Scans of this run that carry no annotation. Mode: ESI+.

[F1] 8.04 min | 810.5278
{"data": {"99.0823": 49,"101.0870": 48,"117.0917": 36,"133.0870": 36,"175.1285": 39,"213.0548": 38,"292.1083": 41,"325.2076": 50,"327.2220": 34,"328.2421": 43,"349.2226": 37,"353.2232": 47,"373.2358": 35,"385.2365": 37,"407.0699": 42,"410.9858": 36,"426.8700": 36,"485.3555": 40,"549.1391": 35,"549.3674": 36,"676.0907": 39,"752.4585": 35,"767.0062": 35,"780.0267": 36,"805.5554": 35,"807.5420": 49,"808.0159": 42,"810.5312": 1000}}

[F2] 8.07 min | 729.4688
{"data": {"93.0716": 13,"99.0790": 21,"117.0889": 39,"131.0690": 17,"132.9838": 13,"175.1307": 20,"186.1240": 18,"207.1221": 15,"291.2114": 13,"331.2053": 13,"333.1533": 26,"371.2401": 16,"391.1967": 36,"447.3025": 14,"449.2377": 21,"487.3261": 14,"608.0164": 13,"623.3479": 13,"678.9934": 17,"688.4226": 15,"700.4603": 42,"700.9724": 34,"701.4620": 38,"711.4488": 18,"726.5170": 14,"727.4649": 16,"727.5131": 29,"729.4684": 1000}}

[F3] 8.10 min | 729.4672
{"data": {"89.0614": 15,"101.0630": 14,"108.0848": 17,"115.0766": 29,"117.0901": 15,"131.0839": 15,"157.1229": 20,"158.0742": 15,"175.1325": 19,"233.1737": 14,"305.1481": 15,"333.1533": 14,"335.7909": 13,"387.2468": 14,"389.2483": 20,"391.1944": 19,"397.3381": 15,"400.2520": 13,"447.2942": 17,"565.3426": 13,"621.3497": 14,"653.4064": 21,"681.4111": 17,"700.4666": 20,"700.9662": 20,"726.9398": 21,"727.4623": 22,"729.4680": 1000}}

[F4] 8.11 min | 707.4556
{"data": {"103.0386": 13,"117.0885": 17,"161.1147": 11,"163.1101": 8,"175.1322": 13,"193.1083": 8,"256.1651": 8,"313.2027": 9,"347.1648": 13,"377.2112": 9,"389.2498": 10,"390.2582": 9,"405.2100": 14,"435.2465": 8,"445.2381": 8,"447.2984": 12,"463.2462": 11,"505.3386": 12,"637.3845": 10,"671.9319": 10,"678.4520": 24,"678.9582": 10,"679.4548": 14,"679.9502": 14,"695.4282": 10,"704.4364": 12,"705.4588": 20,"707.4536": 1000}}

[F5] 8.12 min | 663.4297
{"data": {"103.0391": 13,"107.0693": 9,"108.0874": 11,"115.0743": 24,"117.0902": 15,"175.1373": 23,"179.1020": 17,"188.0723": 10,"291.2222": 12,"298.0673": 10,"317.1600": 30,"349.2352": 11,"363.1550": 16,"375.1998": 16,"433.2534": 12,"475.2974": 10,"487.3125": 12,"491.2908": 22,"509.2711": 10,"533.5016": 10,"537.9465": 12,"600.7147": 11,"627.4247": 16,"634.4268": 25,"634.9268": 32,"653.2233": 9,"661.4624": 33,"663.4282": 1000}}

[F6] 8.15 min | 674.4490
{"data": {"87.0430": 369,"99.0775": 309,"103.0391": 369,"115.0779": 494,"117.0919": 675,"133.0857": 337,"147.0647": 442,"233.1782": 454,"255.1532": 325,"343.1713": 438,"361.1826": 819,"363.1595": 655,"371.2377": 449,"419.2236": 638,"420.2341": 386,"429.2837": 333,"462.2733": 377,"463.2922": 386,"477.2683": 707,"505.3242": 313,"521.3176": 462,"535.3097": 582,"593.3527": 807,"651.3968": 582,"652.4186": 341,"671.4437": 779,"671.9330": 321,"672.4255": 1000}}

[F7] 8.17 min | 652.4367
{"data": {"103.0401": 382,"115.0763": 145,"117.0900": 377,"157.1220": 180,"175.1310": 276,"277.1621": 195,"327.2261": 150,"337.2690": 1000,"338.2756": 258,"349.2710": 156,"355.2257": 148,"357.1918": 145,"373.2357": 151,"375.1999": 438,"389.2483": 169,"429.2773": 179,"433.2387": 658,"434.2539": 172,"447.2982": 185,"491.2784": 388,"505.3300": 150,"549.3240": 269,"550.3375": 141,"596.3892": 186,"607.3727": 385,"608.3826": 171,"619.3964": 278,"650.3945": 130}}

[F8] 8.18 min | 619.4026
{"data": {"125.9922": 75,"131.0674": 80,"191.9608": 69,"248.9774": 81,"267.9371": 74,"287.9492": 78,"289.9467": 64,"292.9157": 65,"307.2160": 78,"331.9549": 90,"337.2359": 295,"337.2649": 72,"371.9717": 105,"393.9688": 151,"413.9769": 108,"415.9763": 74,"455.9826": 81,"475.9910": 133,"477.9906": 224,"540.0072": 615,"541.0010": 78,"558.0185": 265,"583.3901": 537,"583.8945": 261,"584.3923": 230,"584.9004": 68,"617.4428": 66,"619.3994": 1000}}

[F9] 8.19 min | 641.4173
{"data": {"87.0453": 57,"101.0990": 21,"103.0351": 28,"108.0853": 43,"158.1268": 22,"162.9934": 22,"175.1311": 27,"331.2421": 25,"337.2712": 40,"339.2790": 31,"365.1468": 31,"389.2188": 33,"505.2881": 24,"517.3486": 23,"566.7146": 23,"581.3813": 35,"581.7124": 41,"582.3588": 22,"586.0473": 23,"595.3389": 22,"605.9135": 26,"612.4128": 79,"612.9097": 82,"613.4094": 51,"621.4304": 29,"633.8840": 37,"639.4106": 28,"641.4148": 1000}}

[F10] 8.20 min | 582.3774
{"data": {"89.0577": 93,"107.0920": 98,"117.0913": 93,"124.0605": 96,"128.9560": 101,"135.1014": 102,"155.0794": 95,"157.1230": 142,"186.0956": 95,"197.1237": 84,"219.0832": 91,"287.1555": 82,"301.1353": 105,"327.2261": 112,"328.1811": 116,"415.7675": 86,"505.3542": 90,"523.0115": 101,"527.3470": 126,"533.6673": 86,"539.1324": 84,"542.8360": 109,"553.3190": 107,"571.3476": 125,"579.3389": 103,"580.0257": 136,"582.3774": 1000}}

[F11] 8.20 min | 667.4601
{"data": {"87.0430": 95,"105.9901": 98,"117.0927": 310,"152.0567": 114,"189.8815": 93,"233.1709": 125,"317.1660": 95,"325.2045": 122,"333.1951": 105,"337.2713": 107,"365.1291": 115,"405.2410": 192,"464.2983": 129,"487.3190": 136,"505.3403": 151,"579.3730": 156,"610.7305": 170,"634.4119": 328,"634.9175": 118,"635.4078": 328,"663.4218": 136,"663.9293": 859,"664.4319": 1000,"664.9292": 384,"665.1003": 137,"665.4297": 246,"665.4921": 138,"667.4667": 116}}

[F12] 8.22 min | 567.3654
{"data": {"108.0901": 95,"111.0553": 84,"115.0776": 83,"117.0891": 109,"158.9711": 78,"199.2423": 86,"204.1888": 78,"215.1581": 80,"226.9499": 141,"233.0734": 79,"290.1718": 76,"302.1381": 77,"311.3505": 77,"322.8734": 129,"389.2471": 162,"434.2565": 76,"462.7753": 79,"491.8078": 85,"505.3375": 94,"510.6829": 85,"516.8470": 79,"537.3477": 84,"553.3142": 88,"564.3824": 84,"564.6706": 101,"565.3575": 123,"565.6948": 143,"567.3644": 1000}}

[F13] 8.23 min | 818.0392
{"data": {"98.0718": 26,"99.0769": 27,"108.0889": 30,"115.0775": 29,"133.0876": 25,"135.0021": 26,"144.0724": 25,"157.1222": 42,"175.1280": 41,"186.1241": 25,"200.1328": 28,"233.1747": 31,"389.2513": 31,"447.2908": 38,"451.2560": 38,"460.3438": 29,"561.3659": 27,"620.7150": 36,"625.3445": 26,"713.5655": 26,"725.5959": 29,"752.5247": 28,"814.0101": 43,"814.5156": 46,"815.4909": 28,"816.0149": 33,"816.5180": 75,"818.0409": 1000}}

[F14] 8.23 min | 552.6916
{"data": {"89.0633": 92,"107.0488": 82,"147.0826": 78,"150.0946": 73,"151.0631": 82,"251.0778": 104,"277.0954": 75,"278.9023": 81,"300.8869": 86,"321.6845": 91,"340.2795": 71,"350.1858": 71,"371.2398": 106,"379.2207": 71,"411.2351": 74,"418.2318": 126,"437.2361": 77,"447.2899": 108,"453.2314": 103,"469.3056": 77,"487.3261": 80,"509.2906": 83,"550.3369": 115,"550.6879": 93,"551.0350": 123,"552.6904": 1000}}

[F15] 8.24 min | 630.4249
{"data": {"117.0537": 877,"117.0894": 554,"175.1335": 323,"233.1713": 356,"247.1682": 213,"255.1597": 238,"281.1839": 236,"291.1716": 266,"313.1621": 501,"313.2065": 253,"325.2124": 228,"331.2069": 381,"371.1996": 248,"389.2137": 1000,"390.2174": 316,"393.2083": 258,"447.2631": 662,"448.2622": 464,"505.3023": 549,"506.3043": 286,"563.3389": 945,"564.3460": 266,"571.3837": 218,"621.3867": 529,"622.3831": 431,"623.3796": 263,"627.3900": 266,"628.3638": 213}}

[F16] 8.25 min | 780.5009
{"data": {"117.0898": 32,"140.0703": 16,"144.0732": 16,"157.1230": 19,"166.0866": 18,"175.1341": 26,"180.0904": 23,"233.1768": 16,"300.8851": 18,"337.2499": 15,"389.2506": 20,"429.2939": 22,"435.2208": 19,"447.2865": 14,"473.3279": 15,"505.3381": 14,"533.2955": 17,"554.4912": 14,"667.3890": 18,"678.5333": 16,"725.4207": 16,"726.4352": 20,"736.0485": 21,"742.4832": 24,"751.5016": 38,"755.4949": 19,"773.6555": 16,"780.5010": 1000}}

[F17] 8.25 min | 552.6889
{"data": {"117.0879": 161,"161.0703": 97,"164.9218": 94,"218.9362": 86,"243.1375": 94,"302.8826": 89,"321.6702": 87,"325.2076": 109,"331.2077": 94,"388.8998": 89,"389.2495": 129,"407.1906": 100,"437.2321": 132,"447.2524": 92,"447.2946": 178,"503.3151": 91,"505.2838": 87,"505.3340": 127,"505.8023": 87,"549.9984": 89,"550.3216": 90,"550.3527": 155,"550.6240": 105,"550.6878": 89,"550.7386": 86,"551.0237": 145,"552.6853": 1000}}

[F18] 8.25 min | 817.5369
{"data": {"84.9818": 17,"117.0882": 30,"133.0855": 25,"177.1243": 19,"186.1271": 31,"195.9226": 20,"197.0763": 19,"234.1916": 18,"313.1904": 29,"349.2393": 20,"351.2356": 18,"389.2762": 18,"447.2910": 29,"506.3345": 26,"563.3722": 18,"650.3868": 18,"665.5158": 18,"719.0402": 18,"741.4583": 34,"779.5610": 20,"794.8043": 21,"798.5368": 26,"800.4980": 19,"813.9969": 24,"814.5092": 32,"815.0164": 20,"815.5249": 21,"817.5382": 1000}}

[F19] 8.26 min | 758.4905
{"data": {"87.0404": 12,"90.9778": 11,"101.0971": 11,"103.0370": 17,"108.0851": 19,"115.0776": 16,"133.0846": 18,"137.1029": 12,"144.0723": 14,"175.1326": 39,"177.1171": 16,"178.1178": 11,"186.1229": 15,"233.1769": 21,"275.1085": 16,"389.2556": 33,"391.1856": 14,"449.2365": 16,"545.3727": 21,"610.2446": 12,"692.4456": 16,"711.4454": 16,"724.9855": 12,"729.4870": 34,"737.9536": 14,"740.4668": 11,"755.0626": 11,"758.4882": 1000}}

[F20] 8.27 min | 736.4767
{"data": {"87.0430": 17,"99.0797": 11,"103.0412": 12,"106.0330": 11,"107.0796": 11,"108.0863": 27,"115.0755": 22,"117.0918": 29,"118.0979": 10,"157.1010": 15,"157.1239": 22,"175.1308": 30,"197.1431": 11,"289.1242": 16,"347.1674": 16,"389.2516": 15,"405.2083": 12,"472.3938": 12,"506.3378": 12,"563.3769": 12,"637.3940": 11,"695.4075": 17,"698.7262": 10,"700.4623": 13,"707.4720": 26,"707.9677": 12,"734.4845": 12,"736.4769": 1000}}

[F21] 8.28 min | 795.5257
{"data": {"100.0841": 23,"117.0914": 45,"133.0884": 22,"137.1078": 17,"144.0829": 19,"150.0969": 16,"157.1224": 15,"221.1359": 17,"233.1767": 18,"255.1607": 16,"302.1517": 16,"302.7083": 17,"396.2374": 16,"407.2287": 27,"447.2879": 19,"485.3651": 16,"581.3565": 20,"654.3751": 17,"677.4354": 21,"697.4409": 17,"725.4186": 17,"745.1964": 18,"758.4951": 23,"760.0083": 17,"792.5059": 22,"792.9879": 20,"793.5108": 18,"795.5238": 1000}}

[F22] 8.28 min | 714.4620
{"data": {"103.0364": 18,"108.0852": 18,"117.0914": 17,"151.0947": 10,"159.1422": 11,"169.1337": 12,"175.1351": 20,"233.1763": 14,"255.1544": 12,"298.3385": 11,"303.1400": 14,"322.8691": 10,"389.2586": 13,"416.8770": 10,"419.2232": 22,"477.3085": 12,"498.9935": 11,"505.3337": 13,"535.3045": 18,"621.4279": 10,"651.3892": 10,"678.9452": 19,"685.4611": 21,"685.9642": 12,"686.4671": 14,"709.4365": 11,"712.4415": 10,"714.4643": 1000}}

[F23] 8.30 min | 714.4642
{"data": {"79.0664": 7,"99.0792": 8,"103.0374": 12,"108.0837": 22,"117.0588": 9,"117.0918": 18,"137.1097": 8,"175.1332": 7,"233.1778": 11,"303.1426": 14,"361.1906": 9,"389.2486": 7,"419.2262": 16,"447.2949": 11,"477.2770": 8,"505.3357": 8,"535.3134": 15,"563.3708": 7,"651.3853": 12,"685.3384": 7,"685.4631": 17,"685.9633": 26,"686.0715": 10,"686.4684": 9,"707.6652": 7,"709.4261": 12,"711.4290": 8,"714.4626": 1000}}

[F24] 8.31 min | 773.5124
{"data": {"99.0773": 16,"108.0832": 24,"117.0882": 20,"151.0727": 16,"157.0960": 16,"157.1209": 15,"175.1305": 23,"186.1207": 23,"193.1166": 15,"233.1779": 21,"331.2034": 20,"361.1890": 14,"363.2054": 24,"377.1926": 14,"447.2864": 21,"448.3024": 18,"460.7976": 15,"521.2850": 16,"563.3705": 17,"677.4473": 19,"726.1575": 16,"736.4839": 14,"769.4820": 15,"769.9944": 18,"770.4753": 30,"771.0022": 18,"771.4933": 14,"773.5120": 1000}}

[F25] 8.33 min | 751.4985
{"data": {"108.0833": 30,"115.0730": 14,"120.9654": 11,"157.1209": 13,"175.1309": 13,"197.1144": 13,"211.1383": 13,"297.1893": 15,"389.2439": 12,"395.1618": 15,"404.2152": 15,"447.2973": 15,"551.3439": 15,"565.3333": 13,"636.2834": 11,"640.0297": 12,"653.6401": 12,"670.4838": 12,"681.4542": 11,"693.0677": 14,"714.4781": 30,"714.9563": 37,"715.4611": 16,"715.9470": 11,"725.4648": 13,"748.9724": 13,"749.4956": 21,"751.4979": 1000}}

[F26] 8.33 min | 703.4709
{"data": {"103.0387": 731,"103.0755": 301,"115.0751": 280,"117.0908": 684,"133.0862": 327,"147.0665": 323,"175.1320": 256,"186.1241": 209,"226.9440": 206,"233.1740": 365,"313.2006": 271,"343.1688": 309,"361.1826": 596,"389.2504": 339,"419.2295": 482,"477.2652": 675,"479.2726": 240,"505.3271": 224,"535.3105": 1000,"536.3160": 229,"593.3480": 816,"651.3951": 848,"652.3846": 314,"659.2808": 224,"695.4505": 271,"700.4464": 363,"700.9427": 641,"701.4678": 359}}

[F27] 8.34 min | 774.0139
{"data": {"103.0795": 43,"108.0796": 32,"115.0781": 40,"117.0913": 60,"132.0684": 52,"132.9953": 35,"173.1203": 35,"202.1259": 36,"226.9510": 44,"233.1747": 54,"239.1458": 33,"269.0307": 39,"286.1759": 35,"313.1980": 41,"353.2314": 49,"447.2861": 40,"534.9997": 33,"703.4281": 38,"707.4729": 49,"711.4954": 36,"713.4534": 46,"724.7816": 34,"738.0178": 34,"762.1122": 33,"771.0086": 44,"772.3008": 36,"772.4888": 274,"774.0133": 1000}}

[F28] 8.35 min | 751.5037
{"data": {"83.0325": 19,"115.0719": 40,"117.0923": 31,"131.0695": 29,"132.9867": 20,"134.0871": 19,"144.1443": 19,"157.1188": 28,"175.1357": 19,"313.2006": 25,"374.2427": 22,"387.2368": 18,"463.3188": 19,"545.3618": 18,"551.3402": 36,"610.3970": 19,"668.3316": 18,"668.4260": 21,"680.4686": 20,"714.4725": 39,"714.9686": 38,"728.5001": 23,"739.4291": 19,"747.9675": 33,"748.4523": 27,"749.5071": 64,"749.5872": 18,"751.5034": 1000}}

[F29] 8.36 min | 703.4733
{"data": {"103.0382": 791,"108.0874": 322,"117.0922": 833,"147.0659": 418,"175.1313": 518,"177.1266": 376,"205.1065": 389,"234.1742": 315,"255.1527": 299,"303.1380": 373,"313.1976": 511,"361.1881": 502,"389.2477": 434,"419.2367": 389,"477.2687": 1000,"487.3518": 357,"533.2918": 341,"535.3121": 334,"593.3571": 576,"594.3561": 299,"637.4199": 299,"649.4465": 315,"651.3962": 733,"659.2883": 605,"660.3011": 614,"700.4535": 463,"700.9506": 608,"701.5067": 302}}

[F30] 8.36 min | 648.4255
{"data": {"118.0984": 60,"120.0094": 55,"167.1161": 63,"193.1616": 60,"256.8859": 60,"301.2110": 118,"327.1762": 56,"335.2596": 60,"368.2368": 60,"403.2292": 79,"531.1099": 64,"570.2812": 54,"586.7255": 68,"587.0490": 99,"590.7271": 86,"591.0662": 99,"591.3881": 77,"612.4133": 771,"612.9158": 290,"613.4246": 109,"614.4135": 76,"627.4700": 90,"645.4346": 78,"645.4731": 152,"645.7677": 143,"646.4623": 109,"646.7433": 57,"648.4248": 1000}}

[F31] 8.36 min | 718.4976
{"data": {"87.0452": 88,"117.0928": 180,"131.0714": 91,"133.0875": 102,"175.1371": 79,"177.1154": 106,"186.1181": 85,"255.1544": 83,"301.2130": 130,"333.1877": 98,"441.3325": 86,"447.3024": 134,"449.2719": 139,"487.3247": 86,"507.3147": 114,"565.3674": 114,"623.4009": 125,"681.4373": 135,"682.4359": 96,"685.4342": 168,"685.9451": 106,"694.4897": 89,"714.4673": 102,"714.9663": 1000,"715.4675": 771,"715.9679": 345,"716.4830": 167,"716.9646": 121}}

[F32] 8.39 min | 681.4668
{"data": {"99.0805": 223,"100.9923": 152,"103.0393": 258,"115.0778": 286,"117.0921": 371,"159.1352": 182,"161.0811": 166,"175.1349": 337,"225.0550": 152,"313.1944": 217,"375.1992": 459,"387.2476": 171,"433.2451": 435,"489.2733": 154,"491.2919": 549,"492.2730": 164,"549.3242": 445,"607.3708": 281,"613.4338": 189,"620.0780": 196,"620.4495": 267,"621.4214": 175,"665.4167": 375,"666.4261": 166,"678.4460": 163,"678.4938": 178,"679.4438": 1000,"679.7793": 723}}

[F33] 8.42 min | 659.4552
{"data": {"101.0985": 315,"115.0788": 320,"117.0581": 622,"117.0951": 455,"133.0876": 384,"175.1003": 365,"175.1372": 574,"177.1136": 294,"313.2072": 347,"331.1820": 376,"331.2087": 331,"371.2105": 286,"389.2183": 1000,"389.2596": 296,"445.7111": 294,"447.2635": 979,"448.2852": 497,"503.2889": 328,"505.3072": 711,"506.3141": 299,"563.3561": 868,"564.3593": 317,"600.7342": 344,"619.3798": 286,"621.3900": 952,"656.4355": 349,"656.9299": 317,"657.4741": 717}}

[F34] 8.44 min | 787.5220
{"data": {"87.0445": 15,"108.0860": 27,"117.0911": 45,"157.1297": 22,"158.0791": 23,"175.1339": 29,"179.1326": 17,"187.0949": 14,"233.1779": 45,"235.1176": 19,"275.1152": 24,"297.1628": 27,"333.1602": 27,"349.1460": 15,"429.2895": 17,"449.2538": 17,"506.8203": 15,"507.2756": 15,"511.3191": 16,"563.3960": 14,"623.3698": 18,"679.4803": 16,"722.4178": 16,"758.5256": 30,"759.0177": 26,"765.4988": 14,"772.6492": 15,"787.5217": 1000}}

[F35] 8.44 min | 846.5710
{"data": {"87.0461": 32,"108.0879": 21,"117.0925": 58,"133.0959": 18,"140.0911": 18,"177.1136": 19,"233.1809": 19,"244.1752": 16,"261.1469": 28,"369.1873": 15,"389.2593": 34,"393.2090": 19,"438.2087": 16,"505.3264": 19,"519.2643": 22,"683.4225": 17,"703.5266": 17,"735.6543": 15,"780.5245": 16,"799.5317": 18,"804.5182": 19,"832.3505": 16,"838.0957": 16,"842.5500": 20,"843.5528": 15,"844.0187": 17,"844.5034": 27,"846.5720": 1000}}

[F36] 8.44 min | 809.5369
{"data": {"89.0589": 30,"103.0326": 17,"108.0878": 18,"111.0841": 17,"117.0935": 37,"120.0803": 17,"128.9590": 19,"157.1197": 27,"175.1366": 30,"180.0864": 17,"233.1777": 23,"262.1534": 17,"291.2256": 22,"389.2515": 24,"407.2296": 17,"447.3046": 35,"493.2627": 20,"601.3773": 17,"636.8796": 19,"725.4425": 26,"767.1608": 19,"776.9839": 21,"780.5287": 24,"787.0162": 17,"792.3121": 21,"806.0076": 17,"806.6962": 18,"809.5344": 1000}}

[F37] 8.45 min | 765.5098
{"data": {"103.0408": 15,"108.0858": 16,"117.0929": 34,"157.1066": 13,"157.1229": 14,"163.1009": 15,"173.1225": 12,"175.1365": 31,"230.1687": 12,"233.1768": 17,"289.1287": 15,"347.1649": 14,"389.2587": 30,"405.2184": 25,"463.2693": 16,"521.3331": 19,"579.3336": 19,"619.4025": 13,"638.3808": 17,"708.5274": 12,"711.4460": 12,"736.5078": 46,"737.0165": 30,"753.4696": 12,"763.4591": 20,"763.5214": 15,"763.5599": 14,"765.5065": 1000}}

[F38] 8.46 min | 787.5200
{"data": {"81.0686": 18,"87.0478": 13,"89.0612": 16,"117.0897": 29,"157.1055": 16,"175.1361": 16,"176.1393": 14,"177.1150": 16,"186.1265": 12,"197.1240": 20,"233.1765": 12,"255.1608": 22,"301.2133": 13,"333.1570": 29,"359.2467": 15,"389.2549": 19,"391.2029": 15,"447.2984": 27,"507.2830": 14,"565.3247": 12,"680.4795": 13,"681.4218": 20,"682.4203": 13,"758.4921": 21,"758.5354": 12,"759.0134": 12,"759.5169": 12,"787.5208": 1000}}

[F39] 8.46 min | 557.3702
{"data": {"99.0804": 78,"117.0931": 117,"133.0946": 64,"144.0812": 73,"146.0950": 65,"212.1069": 69,"225.0372": 108,"286.0114": 82,"299.0706": 73,"301.1370": 69,"301.2151": 358,"313.2047": 128,"331.2119": 136,"349.1918": 81,"365.0994": 66,"371.2437": 116,"377.1898": 68,"387.2362": 67,"393.2106": 100,"447.2938": 91,"509.3010": 78,"523.3062": 74,"533.0128": 69,"545.3734": 117,"555.0129": 79,"557.3676": 1000}}

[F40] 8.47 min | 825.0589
{"data": {"97.0647": 18,"99.0816": 16,"108.0879": 20,"117.0934": 35,"133.0881": 22,"157.1197": 25,"166.1039": 16,"175.1374": 46,"177.1185": 18,"186.1250": 15,"233.1497": 15,"283.1776": 17,"311.6945": 16,"349.1867": 18,"367.2678": 19,"389.2604": 26,"505.3429": 18,"622.4259": 19,"640.4000": 16,"679.4626": 16,"755.0006": 15,"788.0075": 38,"802.0038": 18,"813.5187": 30,"821.5228": 17,"822.5856": 19,"823.5321": 43,"825.0558": 1000}}

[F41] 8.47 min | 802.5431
{"data": {"89.0594": 21,"97.0637": 13,"115.0746": 23,"117.0910": 35,"133.0861": 18,"137.1115": 13,"144.0836": 13,"157.1217": 27,"173.1003": 20,"233.1782": 28,"331.2148": 21,"361.1812": 14,"363.1941": 13,"479.2941": 21,"537.3227": 19,"563.3836": 13,"621.4191": 13,"765.5140": 29,"766.0010": 17,"766.9941": 19,"767.4902": 14,"769.4958": 22,"797.4098": 13,"799.0203": 23,"799.5310": 19,"800.0974": 16,"801.0074": 14,"802.5434": 1000}}

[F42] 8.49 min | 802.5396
{"data": {"81.0702": 15,"87.0430": 18,"97.0653": 12,"108.0859": 12,"117.0930": 34,"157.1188": 13,"177.1148": 18,"186.1267": 25,"233.1723": 14,"234.1829": 15,"313.2011": 12,"389.2552": 13,"479.2840": 14,"482.6679": 12,"505.3331": 23,"622.6735": 13,"653.4233": 15,"711.4433": 13,"737.0154": 15,"742.2868": 13,"765.4988": 18,"769.4949": 23,"770.5094": 12,"799.4890": 13,"799.5638": 13,"800.5392": 12,"801.0157": 14,"802.5420": 1000}}

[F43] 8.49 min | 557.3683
{"data": {"109.1061": 146,"117.0869": 144,"131.0869": 148,"133.0852": 170,"158.9694": 163,"164.9244": 157,"165.0884": 151,"183.0724": 148,"189.1314": 153,"217.0450": 148,"301.2125": 209,"302.2151": 181,"304.2038": 189,"322.1939": 168,"330.1823": 142,"339.2383": 163,"357.2026": 155,"369.1626": 138,"382.7338": 159,"409.7455": 142,"431.7346": 142,"477.2856": 142,"498.9451": 170,"533.3233": 146,"555.3690": 237,"555.4169": 159,"555.6838": 185,"557.3648": 1000}}

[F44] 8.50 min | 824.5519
{"data": {"87.0439": 43,"87.0643": 25,"117.0917": 49,"147.1080": 27,"157.1208": 27,"157.1648": 26,"175.1308": 43,"175.1368": 34,"175.1452": 45,"215.1511": 26,"336.0274": 31,"349.1900": 35,"389.2569": 26,"423.1791": 31,"437.1895": 30,"447.2950": 39,"523.3079": 26,"577.7572": 27,"582.3604": 27,"654.3785": 33,"665.3885": 28,"669.1372": 30,"759.0295": 35,"789.5575": 28,"795.5515": 26,"813.5220": 44,"822.4972": 40,"824.5528": 1000}}

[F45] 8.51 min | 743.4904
{"data": {"87.0428": 7,"103.0357": 7,"115.0742": 9,"157.1214": 8,"175.1356": 16,"291.2143": 7,"293.1955": 9,"303.1458": 7,"313.2004": 11,"327.2285": 7,"331.2067": 10,"361.1842": 29,"389.2560": 12,"419.2221": 12,"420.2230": 11,"433.2706": 7,"477.2699": 10,"593.3550": 7,"651.3903": 10,"652.4045": 9,"683.4554": 9,"684.1253": 12,"699.7461": 7,"709.4416": 9,"714.4800": 28,"714.9831": 19,"715.4850": 8,"743.4893": 1000}}

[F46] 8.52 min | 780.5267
{"data": {"101.0969": 12,"103.0722": 12,"115.0733": 13,"117.0922": 29,"133.0853": 17,"144.0781": 13,"157.1059": 22,"175.1330": 14,"176.1342": 14,"186.1232": 16,"215.1441": 21,"313.2003": 22,"377.2296": 15,"378.2217": 12,"381.1791": 15,"389.2544": 13,"429.2856": 12,"447.2923": 19,"551.3421": 19,"609.3774": 24,"642.3906": 12,"667.4189": 17,"709.1484": 14,"744.4154": 13,"776.5140": 14,"777.5173": 12,"777.9985": 21,"780.5266": 1000}}

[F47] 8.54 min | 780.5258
{"data": {"87.0473": 13,"115.0764": 19,"117.0903": 18,"133.0882": 13,"147.0670": 21,"157.1124": 14,"175.1344": 17,"233.1753": 16,"309.1569": 16,"313.2044": 20,"377.2181": 22,"389.2481": 15,"429.2881": 17,"435.2664": 13,"511.9986": 14,"551.3505": 15,"563.3776": 12,"565.3844": 14,"609.3813": 16,"611.4717": 12,"640.5371": 12,"725.4796": 18,"740.4713": 18,"758.0143": 16,"777.4995": 16,"777.9932": 19,"778.4637": 17,"780.5250": 1000}}

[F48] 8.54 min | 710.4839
{"data": {"99.0798": 281,"101.0964": 209,"103.0400": 1000,"117.0909": 296,"133.0877": 231,"175.1350": 531,"219.1251": 231,"220.1304": 218,"317.1561": 356,"357.1952": 220,"375.2031": 679,"389.2518": 224,"433.2435": 964,"447.2588": 274,"447.2917": 235,"491.2884": 760,"521.3305": 287,"549.3273": 565,"550.3322": 251,"607.3685": 515,"641.4355": 287,"654.4406": 327,"654.7554": 238,"665.4161": 551,"666.4197": 292,"668.4258": 238,"707.4637": 294,"707.9868": 236}}

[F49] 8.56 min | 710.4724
{"data": {"99.0794": 594,"103.0377": 440,"115.0730": 443,"117.0526": 477,"117.0902": 895,"161.0794": 328,"175.1324": 536,"179.0931": 489,"219.1214": 486,"317.1573": 437,"375.1938": 740,"376.1831": 334,"389.2500": 359,"410.2492": 356,"433.2416": 1000,"487.3073": 334,"491.2803": 842,"493.2759": 384,"549.3185": 743,"607.3592": 378,"641.9315": 616,"654.4250": 341,"665.4014": 418,"685.4264": 334,"707.9503": 353,"707.9601": 378,"708.4362": 412,"708.4794": 353}}

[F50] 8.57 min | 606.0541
{"data": {"111.0753": 63,"115.0757": 84,"117.0923": 81,"173.0822": 74,"175.1308": 77,"255.1505": 66,"301.2219": 75,"321.2030": 67,"327.2208": 106,"389.2435": 137,"390.2525": 67,"437.2331": 118,"440.7435": 90,"447.2919": 73,"481.2640": 84,"482.2638": 65,"498.5053": 70,"505.3312": 86,"561.3573": 69,"563.3807": 66,"585.3499": 87,"585.8646": 70,"603.3622": 142,"603.4045": 93,"603.7048": 70,"604.0353": 128,"604.3826": 69,"606.0511": 1000}}

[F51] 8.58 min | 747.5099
{"data": {"115.0725": 138,"117.0902": 267,"118.0969": 100,"175.1295": 135,"233.1718": 224,"255.1566": 135,"313.2007": 143,"314.1942": 114,"333.1871": 126,"368.1711": 102,"389.2438": 118,"419.2500": 139,"447.2877": 114,"449.2649": 164,"507.3103": 164,"521.3351": 102,"681.4277": 226,"699.7768": 169,"714.4675": 244,"715.4705": 146,"721.4717": 122,"739.4751": 102,"743.4743": 259,"743.9758": 1000,"744.4771": 868,"744.9786": 269,"745.4895": 107,"745.9778": 109}}

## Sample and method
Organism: Mus musculus
Mass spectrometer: maXis
Method: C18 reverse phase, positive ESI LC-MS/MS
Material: feces
Treatment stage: Treatment
Treatment: 6SL in drinking water
Time: day of treatment: d7
